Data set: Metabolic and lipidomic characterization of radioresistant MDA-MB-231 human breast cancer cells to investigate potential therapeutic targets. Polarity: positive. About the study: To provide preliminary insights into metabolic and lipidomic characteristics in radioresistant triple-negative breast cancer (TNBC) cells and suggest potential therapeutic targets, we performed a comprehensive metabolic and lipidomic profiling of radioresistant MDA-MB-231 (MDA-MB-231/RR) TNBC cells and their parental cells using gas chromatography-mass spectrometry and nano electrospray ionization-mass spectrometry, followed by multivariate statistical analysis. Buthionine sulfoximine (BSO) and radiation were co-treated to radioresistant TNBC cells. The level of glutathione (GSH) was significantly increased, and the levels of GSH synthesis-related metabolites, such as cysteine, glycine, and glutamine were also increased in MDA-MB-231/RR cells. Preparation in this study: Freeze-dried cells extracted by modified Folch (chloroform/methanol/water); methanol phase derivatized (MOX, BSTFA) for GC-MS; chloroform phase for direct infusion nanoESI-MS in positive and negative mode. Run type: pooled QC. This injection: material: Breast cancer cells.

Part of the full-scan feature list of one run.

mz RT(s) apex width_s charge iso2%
746.3 53 2.0e4 3 - -
691.3 53 1.9e4 1 - -
628.6 53 1.8e4 1 - -
1087.5 53 1.8e4 2 - -
763.4 53 1.8e4 9 1 -
984.9 53 1.8e4 7 - -
642.0 53 1.8e4 5 - -
784.4 53 3.2e4 2 - -
625.0 53 2.5e4 10 - -
625.4 53 2.4e4 3 - -
987.1 53 2.2e4 1 - -
706.7 53 2.2e4 1 - -
680.1 53 2.2e4 8 - -
624.5 53 1.8e4 3 - -
828.3 53 1.7e4 3 - -
895.2 53 3.1e4 4 - -
817.9 53 3.1e4 8 - -
822.9 53 2.6e4 6 - -
599.1 53 2.1e4 7 - -
1071.1 53 1.8e4 5 - -
613.5 53 1.8e4 1 - -
686.0 53 1.8e4 4 - -
985.2 53 3.1e4 3 - -
832.1 53 2.6e4 3 - -
795.7 53 2.3e4 11 - -
757.8 53 2.1e4 3 - -
533.2 53 1.8e4 5 - -
1014.3 53 3.6e4 2 1 -
1168.5 53 2.6e4 2 1 -
833.8 53 2.4e4 7 1 -
1033.4 53 2.3e4 2 1 -
826.0 53 2.1e4 4 1 -
1035.2 53 2.1e4 6 - -
688.1 53 2.0e4 1 - -
1071.6 53 2.0e4 3 - -
1041.2 53 1.8e4 2 - -
611.2 54 3.5e4 4 - -
895.7 54 3.2e4 6 1 -
783.3 54 3.1e4 3 - -
1034.6 54 2.8e4 4 1 -
1014.4 54 2.7e4 11 - -
721.5 54 2.5e4 4 - -
826.0 54 2.0e4 8 1 -
680.7 54 1.9e4 2 - -
1093.4 54 1.8e4 1 - -
677.0 54 1.8e4 10 - -
814.7 54 3.6e4 3 - -
817.1 54 3.4e4 6 - -
800.0 54 3.2e4 2 - -
812.8 54 2.3e4 13 - -
798.5 54 2.2e4 10 - -
985.8 54 2.0e4 5 - -
747.5 54 1.8e4 5 - -
610.3 54 3.5e4 11 - -
822.9 54 2.8e4 7 - -
704.4 54 2.5e4 5 - -
812.1 54 2.5e4 5 - -
768.2 54 2.3e4 1 - -
825.8 54 2.3e4 13 - -
830.8 54 2.2e4 5 - -
675.9 54 2.0e4 3 - -
1058.6 54 1.9e4 2 - -
676.4 54 1.9e4 8 - -
669.1 54 1.9e4 2 - -
704.8 54 1.9e4 5 - -
809.5 54 1.9e4 8 - -
504.6 54 1.8e4 2 - -
944.3 54 1.8e4 9 - -
893.6 54 1.7e4 1 - -
832.9 54 2.5e4 11 - -
808.9 54 2.4e4 15 - -
505.6 54 2.1e4 2 - -
807.3 54 2.0e4 2 - -
792.4 54 1.9e4 9 - -
1027.6 54 1.9e4 2 1 -
798.1 54 1.9e4 1 - -
1086.2 54 1.8e4 1 - -
842.1 54 1.8e4 2 - -
608.9 54 3.7e4 4 - -
1037.1 54 3.0e4 2 1 -
1041.9 54 2.9e4 2 - -
897.8 54 2.7e4 2 - -
1036.5 54 2.6e4 4 - -
720.1 54 2.6e4 1 - -
809.6 54 2.5e4 5 - -
790.2 54 2.5e4 1 1 -
591.0 54 2.3e4 1 - -
684.1 54 2.1e4 8 - -
537.1 54 2.1e4 7 - -
706.2 54 1.9e4 2 - -
777.3 54 1.9e4 5 - -
1040.4 54 1.9e4 4 - -
630.7 54 1.9e4 14 - -
521.9 54 1.9e4 5 - -
806.1 54 1.8e4 3 - -
985.4 54 2.5e4 5 - -
1035.9 54 2.4e4 1 - -
1008.2 54 2.2e4 2 - -
812.8 54 2.1e4 3 - -
733.0 54 2.1e4 1 - -
